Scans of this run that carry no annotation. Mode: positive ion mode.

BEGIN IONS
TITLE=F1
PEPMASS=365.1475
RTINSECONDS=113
348.1223 100
264.9540 55
181.0506 53
322.9603 50
324.0677 50
222.0240 48
158.0959 43
179.0813 43
136.0074 42
325.1665 42
232.9230 38
346.8694 37
163.0407 35
235.0463 35
363.1895 33
229.1023 32
243.0993 32
258.1346 30
END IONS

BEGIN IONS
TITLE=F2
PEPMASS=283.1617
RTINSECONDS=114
283.1630 100
259.9944 11
186.0971 10
187.1488 9
265.1336 9
265.0762 7
176.1079 7
249.1569 7
150.0600 7
210.0736 5
END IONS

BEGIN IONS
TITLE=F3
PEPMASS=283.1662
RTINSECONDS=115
283.1673 100
183.1095 15
225.1091 15
192.1887 9
203.1158 9
109.0955 9
147.0445 8
239.1824 8
157.1042 7
263.9053 7
281.1862 7
266.1409 7
219.9951 6
112.0388 6
256.0478 5
END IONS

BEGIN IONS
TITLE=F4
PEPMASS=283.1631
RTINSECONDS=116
283.1639 100
172.0847 7
239.1605 6
169.0580 6
113.0887 6
119.0807 6
140.0965 6
260.0270 6
264.9107 6
152.9255 5
254.9472 5
265.1198 5
281.1489 4
184.1137 4
271.0076 4
219.0010 4
145.0781 4
END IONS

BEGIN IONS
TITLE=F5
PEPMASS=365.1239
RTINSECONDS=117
302.0565 100
319.1359 91
363.1982 88
223.1517 68
243.1001 68
190.9982 65
244.0906 59
285.9067 59
323.8575 59
334.9304 59
235.0656 56
241.0662 56
301.2465 56
315.8818 56
335.1067 56
210.1149 50
345.0012 47
END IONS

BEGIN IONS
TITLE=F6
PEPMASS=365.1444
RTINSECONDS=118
239.1240 100
299.0988 71
342.0049 68
308.0937 66
185.9704 63
212.0895 63
277.0760 63
165.0608 61
269.8870 61
261.9535 58
324.1255 58
339.0542 58
327.0042 55
144.0621 50
215.0814 45
104.0140 42
113.0559 42
266.1283 42
END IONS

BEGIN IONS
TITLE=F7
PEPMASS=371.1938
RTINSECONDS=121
371.1910 100
353.1320 18
291.0139 13
369.2106 13
268.1249 10
319.6965 10
169.0578 10
136.1078 9
349.0148 9
347.8036 9
247.9290 8
301.8340 8
264.1158 8
344.6618 8
142.9424 8
274.0659 8
339.0062 8
327.2321 7
END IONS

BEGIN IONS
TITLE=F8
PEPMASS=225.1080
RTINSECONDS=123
225.1101 100
166.1203 9
219.8352 8
181.0967 6
136.0235 5
105.0285 5
194.0562 5
162.0510 5
138.0654 5
155.0250 5
221.0325 5
223.1026 5
219.0382 4
208.0984 4
210.0564 4
176.9388 4
174.9829 3
END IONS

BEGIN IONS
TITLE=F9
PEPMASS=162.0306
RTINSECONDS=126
118.0447 100
98.9700 94
144.0713 84
145.0666 75
END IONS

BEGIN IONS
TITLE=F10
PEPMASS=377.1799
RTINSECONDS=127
377.1819 100
149.0565 12
123.0423 8
333.1835 7
190.0554 7
171.0771 7
314.1362 6
199.1003 6
331.1612 6
232.9182 6
241.1264 6
365.9856 6
151.0833 5
283.0919 5
347.1007 5
363.1507 5
136.0660 5
170.0229 5
END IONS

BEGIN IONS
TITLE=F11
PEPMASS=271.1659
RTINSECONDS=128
271.1648 100
206.0374 10
181.0463 9
84.0773 7
101.0571 7
187.9953 7
229.0431 7
255.1687 7
256.1204 7
121.0779 7
226.1240 6
233.1827 6
237.1078 6
265.0204 5
228.1171 5
END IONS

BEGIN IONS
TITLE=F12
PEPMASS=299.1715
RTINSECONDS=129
299.1703 100
136.0711 8
154.0815 6
181.0710 4
297.1310 4
214.0757 4
284.0913 4
243.8855 4
275.1414 4
166.1184 3
182.0892 3
162.0500 3
230.1508 3
238.1801 3
271.0723 3
154.1044 3
273.0999 3
284.1862 3
END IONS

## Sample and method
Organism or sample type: Homo sapiens
MS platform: maXis
Material: feces
Clinical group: healthy
Title: DrugMetabolism
Keywords: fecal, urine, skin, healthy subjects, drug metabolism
